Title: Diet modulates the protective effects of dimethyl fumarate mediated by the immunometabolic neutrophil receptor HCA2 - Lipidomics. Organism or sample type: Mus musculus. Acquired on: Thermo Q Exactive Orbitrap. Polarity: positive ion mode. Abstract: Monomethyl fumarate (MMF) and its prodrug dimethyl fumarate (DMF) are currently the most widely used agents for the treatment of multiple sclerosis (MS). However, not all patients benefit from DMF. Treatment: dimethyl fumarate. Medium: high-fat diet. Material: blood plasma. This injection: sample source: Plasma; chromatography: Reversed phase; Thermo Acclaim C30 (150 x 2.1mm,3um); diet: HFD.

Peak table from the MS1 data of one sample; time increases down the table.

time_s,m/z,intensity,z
231,1206.6938,8.4e5,-
231,615.3412,8.2e5,-
231,672.4172,7.3e5,-
231,608.3207,4.8e5,-
231,682.3255,4.6e5,-
231,851.0219,4.4e5,-
231,338.3397,3.9e5,-
234,1137.6994,8.2e6,1
234,808.0298,3.4e6,2
234,503.2507,6.0e5,-
234,892.3567,4.4e5,-
236,600.3997,4.6e6,-
236,1112.2003,1.5e6,-
238,1074.6877,5.9e6,1
238,524.4330,3.5e6,-
238,341.3029,3.5e6,1
238,1019.6992,2.8e6,1
238,1100.6413,2.0e6,-
238,524.2346,1.9e6,-
238,1362.8756,1.8e6,-
238,1169.6397,9.9e5,-
241,2117.4367,1.1e7,1
241,1596.0807,7.1e6,-
241,1085.6847,6.3e6,1
241,1627.5646,3.9e6,-
241,1628.0674,3.6e6,-
241,1058.7200,3.5e6,2
241,261.9288,2.6e6,-
241,524.0494,2.0e6,-
241,447.2840,1.4e6,-
241,262.1799,1.3e6,-
244,1095.7269,6.2e6,1
244,1005.6818,6.0e6,1
244,1365.3856,3.1e6,2
244,1662.0620,1.6e6,-
244,1374.3836,1.6e6,-
244,540.3278,1.3e6,-
244,1083.7228,1.3e6,-
244,1361.3769,1.1e6,-
244,842.0246,1.1e6,-
244,1044.7002,9.9e5,-
246,1027.6656,3.5e6,1
246,1104.2079,3.2e6,-
246,622.4059,1.9e6,-
246,916.6521,7.0e5,-
249,562.3245,8.6e6,1
249,572.3663,7.4e6,1
249,614.3384,5.3e6,1
249,1049.6481,1.4e6,-
249,513.2940,1.1e6,-
249,504.3035,1.0e6,-
249,891.3536,6.6e5,-
249,849.5730,5.5e5,-
249,461.2627,2.9e5,-
251,576.4013,2.0e6,1
251,526.2870,9.4e5,-
251,682.3267,7.8e5,-
251,598.3831,7.6e5,-
251,696.5230,4.3e5,-
251,604.3116,4.2e5,-
251,734.4947,3.7e5,-
251,510.3534,3.5e5,-
251,650.4390,3.1e5,-
251,545.3419,2.5e5,-
253,674.4383,2.5e5,1
254,408.3077,1.0e6,1
254,266.1720,3.5e5,-
256,628.1940,4.7e6,1
256,366.2187,8.0e5,1
256,445.1188,2.0e5,-
257,299.1382,4.6e5,1
257,371.1005,3.8e5,1
257,355.0690,3.0e5,1
257,1130.6162,3.0e5,1
257,530.3568,2.9e5,1
257,953.1509,2.7e5,-
257,898.5892,2.5e5,-
258,585.2700,2.0e6,1
258,508.3762,1.9e6,1
258,607.2519,5.3e5,1
258,629.2320,3.4e5,1
258,406.3288,3.2e5,1
258,732.4808,3.0e5,1
258,573.4498,2.7e5,1
258,480.3810,2.5e5,-
258,651.2155,2.4e5,-
258,375.2262,2.4e5,-
260,440.2919,3.1e5,1
262,560.3678,7.8e6,1
262,576.3415,4.7e5,1
262,664.4542,3.1e5,1
262,908.6220,2.1e5,2
263,510.3915,1.0e7,1
263,501.2946,1.5e6,1
263,532.3733,1.4e6,1
263,520.3756,7.8e5,1
263,466.3286,7.2e5,1
263,473.2997,4.9e5,1
263,707.5061,3.8e5,1
263,602.4175,3.0e5,1
263,973.6538,2.2e5,2
263,828.5394,2.0e5,1
265,793.6270,2.0e6,1
265,489.3123,1.8e6,1
265,511.2945,1.4e6,1
265,431.3838,9.9e5,1
265,896.6144,8.4e5,-
265,771.6451,7.0e5,1
265,362.3022,6.5e5,1
265,536.4074,6.0e5,1
265,424.2818,5.0e5,-
265,266.1721,4.8e5,-
265,564.4019,4.2e5,1
265,469.3884,3.9e5,1
265,491.3704,2.7e5,1
265,250.1772,2.4e5,-
265,510.2937,2.4e5,-
267,710.1978,6.5e5,1
269,678.4711,2.1e6,1
269,700.4532,3.0e5,1
269,468.3453,2.9e5,-
269,584.4287,2.7e5,-
271,628.4345,2.9e5,-
274,562.4237,4.9e5,1
274,456.4052,3.6e5,1
274,503.3290,3.4e5,1
276,672.4612,3.2e5,1
276,328.3211,2.5e5,-
280,955.5910,1.4e6,1
280,971.5640,4.5e5,1
280,525.3113,2.0e5,-
282,950.6373,1.5e6,1
282,487.2795,1.3e6,1
282,617.4752,1.1e6,1
282,615.4596,1.1e6,1
282,720.4579,9.6e5,1
282,560.3687,7.5e5,-
282,727.5018,7.5e5,-
282,577.4829,7.3e5,1
282,698.4759,5.9e5,1
282,639.4574,5.0e5,1
282,705.5198,4.9e5,1
282,637.4417,4.7e5,1
282,566.3216,3.3e5,-
282,694.4425,3.2e5,1
282,562.3274,3.1e5,-
282,539.3686,2.2e5,-
282,741.5524,2.0e5,-
282,810.6003,1.9e5,-
283,546.3532,6.2e6,1
283,518.3220,9.9e5,1
283,790.5593,9.1e5,1
283,542.3219,4.8e5,1
283,495.3424,3.9e5,-
283,517.3866,3.8e5,1
283,459.2479,3.6e5,-
283,517.3247,2.9e5,-
283,587.4279,2.6e5,-
283,453.3183,2.4e5,-
283,782.5692,2.4e5,1
283,455.3344,2.4e5,-
283,541.3859,2.0e5,1
286,812.5428,5.6e5,1
286,597.4489,2.4e5,1
287,600.3995,2.9e6,1
287,332.2918,6.7e5,-
287,838.5601,4.1e5,1
287,626.4153,3.4e5,-
287,389.9729,2.2e5,-
287,519.4029,2.2e5,-
287,708.4815,2.2e5,-
287,725.5188,2.0e5,-
287,884.3676,2.0e5,-
287,884.5694,1.9e5,-
289,578.4174,5.5e6,1
289,515.3106,2.0e6,1
289,310.3099,1.9e6,1
289,619.6132,1.3e6,1
289,788.5446,6.5e5,1
289,590.3579,6.0e5,1
289,534.3918,5.7e5,1
289,619.4808,5.2e5,1
289,641.4628,4.8e5,-
289,642.3715,4.7e5,1
289,810.5266,4.2e5,1
289,836.5405,3.4e5,-
289,541.3257,3.0e5,-
289,816.5738,2.3e5,-
289,860.5398,2.0e5,1
289,866.9594,1.9e5,-
290,702.2135,7.3e5,1
290,379.2813,3.5e5,-
292,413.2657,6.5e5,1
295,645.4964,2.6e5,1
297,393.2970,3.4e6,1
297,371.3151,2.6e5,-
297,412.3205,2.6e5,-
297,827.1232,2.4e5,-
299,336.3254,6.1e5,-
299,401.3408,4.6e5,-
299,358.3073,2.6e5,-
299,875.5583,2.6e5,-
299,858.1543,1.9e5,-
301,604.4333,2.2e6,1
301,473.3174,1.7e6,1
301,1006.6615,9.0e5,1
301,368.4244,5.5e5,-
301,495.2993,5.4e5,-
301,809.5130,2.9e5,-
301,827.5255,2.1e5,-
301,957.3624,2.1e5,-
301,1034.6601,1.9e5,-
303,999.5765,2.0e6,1
303,511.2824,1.3e6,1
303,369.3509,1.2e6,1
303,552.3093,1.0e6,1
303,579.2701,7.4e5,1
303,647.2577,6.6e5,1
303,1067.5641,6.3e5,1
303,814.5603,4.1e5,1
303,1023.6534,2.8e5,-
303,617.4750,2.8e5,-
303,1135.5513,2.6e5,-
303,443.1022,2.6e5,-
303,994.6236,2.5e5,-
303,818.3177,2.5e5,-
303,827.3236,2.5e5,-
303,774.4929,2.5e5,-
303,801.1099,2.4e5,-
303,818.5193,2.4e5,-
303,800.9083,2.3e5,-
303,835.9282,2.3e5,-
303,792.1030,2.2e5,-
303,511.3757,2.2e5,-
303,809.7135,2.2e5,-
303,836.1298,2.1e5,-
303,862.5482,2.1e5,-
303,783.2981,2.0e5,-
303,893.5717,2.0e5,-
303,818.7197,2.0e5,-
303,631.1637,2.0e5,1
303,845.1353,2.0e5,-
303,809.3116,2.0e5,-
303,844.7336,2.0e5,-
304,800.7075,2.5e5,-
304,783.0975,2.3e5,-
304,765.4867,2.1e5,-
307,489.3134,2.7e5,-
312,897.3177,2.3e5,2
312,908.5748,2.3e5,-
313,934.6411,4.2e6,1
313,955.5696,3.8e6,1
313,939.5959,3.7e6,1
313,886.5618,2.8e5,-
313,426.3362,2.6e5,-
313,919.5830,2.4e5,-
313,1160.7367,2.0e5,-
315,536.4074,3.9e5,1
317,991.3888,4.6e5,-
317,1138.7289,2.8e5,-
317,871.5516,2.3e5,-
319,592.4335,7.6e5,1
319,1012.8997,4.0e5,2
319,1047.1776,4.0e5,-
319,1024.1570,4.0e5,2
319,1035.1639,3.6e5,2
319,968.6222,3.6e5,-
319,1034.9132,2.9e5,2
319,853.5394,2.9e5,-
319,1012.6498,2.7e5,2
319,1057.1772,2.7e5,2
319,899.0877,2.4e5,-
319,849.5457,2.4e5,-
319,1080.1971,2.3e5,-
319,1045.9202,2.3e5,2
319,1116.7126,2.2e5,-
319,880.5661,2.1e5,-
319,1056.9265,2.0e5,2
319,908.3243,2.0e5,-
319,575.4670,1.9e5,-
319,1068.1831,1.9e5,2
319,887.8279,1.9e5,-
320,566.4180,1.4e6,1
320,564.4387,1.2e6,1
320,1002.1441,6.1e5,-
320,979.8803,5.1e5,-
320,969.3757,5.0e5,-
320,1001.8933,4.4e5,2
320,979.6281,3.7e5,2
320,946.6093,3.5e5,-
320,1023.9064,3.4e5,2
320,990.6351,3.2e5,-
320,1046.1704,2.7e5,-
320,1068.9398,2.5e5,2
320,902.5832,2.5e5,-
320,588.3999,1.9e5,-
320,984.6337,1.9e5,1
323,913.8405,3.3e5,-
323,924.5956,2.7e5,-
323,876.5689,2.4e5,-
323,1047.6802,2.4e5,-
323,494.3604,2.3e5,-
325,538.4230,3.9e6,1
325,924.8476,4.2e5,2
325,560.4050,4.0e5,-
326,1013.9069,6.7e5,2
326,991.1377,5.5e5,-
326,1013.6550,5.2e5,2
326,1036.6734,3.1e5,-
326,888.0805,2.7e5,-
326,832.5451,2.2e5,-
326,970.8849,1.9e5,-
328,991.8937,8.9e5,2
328,969.1246,6.4e5,2
328,947.1118,6.3e5,2
328,925.0988,4.7e5,2
328,990.8865,4.7e5,-
328,980.3822,4.6e5,2
328,1036.4219,3.8e5,-
328,1025.6666,3.4e5,-
328,1045.6767,2.7e5,-
328,870.0665,2.3e5,-
328,854.5572,2.2e5,-
330,968.8734,5.7e5,-
330,957.8667,5.3e5,2
330,1003.6539,3.9e5,-
330,700.4914,3.4e5,-
330,935.6021,3.2e5,-
330,844.0550,3.2e5,-
330,866.0682,2.8e5,-
330,877.0748,2.8e5,-
330,496.3758,2.7e5,-
330,832.7957,2.0e5,-
330,1094.7011,2.0e5,-
330,963.6215,2.0e5,1
330,880.8211,2.0e5,-
331,441.2971,1.9e6,1
331,969.8806,9.2e5,2
331,959.1255,9.0e5,-
331,1003.1513,7.8e5,1
331,980.6353,7.3e5,2
331,991.6418,7.0e5,2
331,1002.8999,6.5e5,2
331,774.5643,6.4e5,-
331,958.1181,6.2e5,-
331,946.8603,5.0e5,2
331,510.4515,4.2e5,-
331,822.0422,4.1e5,-
331,1014.6600,3.7e5,-
331,419.3150,3.5e5,-
331,810.7832,2.8e5,-
331,891.8276,2.5e5,-
331,821.7894,2.2e5,-
331,457.2710,2.1e5,-
331,464.3728,2.1e5,-
331,1007.6573,2.0e5,-
331,941.6122,2.0e5,-
333,590.4543,7.2e5,1
333,959.6281,4.4e5,-
333,855.0616,3.5e5,-
333,903.0856,3.3e5,-
333,926.6093,2.4e5,-
333,776.2316,2.3e5,-
335,935.8540,4.4e5,2
335,914.3438,3.8e5,-
335,484.4356,3.7e5,-
335,1016.3315,2.9e5,-
335,1031.0059,2.5e5,-
337,948.8733,1.9e5,-
338,936.1052,5.6e5,2
338,914.0921,4.4e5,-
338,818.5893,2.9e5,1
338,915.6031,2.6e5,-
338,1243.1359,2.3e5,-
340,925.8551,6.6e5,2
340,915.1005,5.8e5,-
340,796.5486,4.9e5,1
340,903.8427,4.7e5,1
340,981.6410,4.2e5,-
340,902.8340,3.2e5,-
340,881.0726,2.6e5,2
340,1001.3205,2.4e5,3
340,932.6088,2.3e5,-
340,773.5524,2.1e5,-
340,1228.4604,2.0e5,-
340,1030.6710,2.0e5,-
340,957.2952,1.9e5,-
340,910.8478,1.9e5,2
342,624.4468,1.4e6,1
342,651.3837,1.4e6,1
342,914.8481,5.4e5,2
342,629.4021,4.6e5,-
342,775.5680,3.0e5,-
342,881.8298,2.8e5,-
342,787.3592,2.7e5,-
342,925.5227,2.4e5,-
342,1199.7797,2.3e5,-
342,1015.9963,2.1e5,-
342,891.5757,2.0e5,2
342,899.8406,1.9e5,-
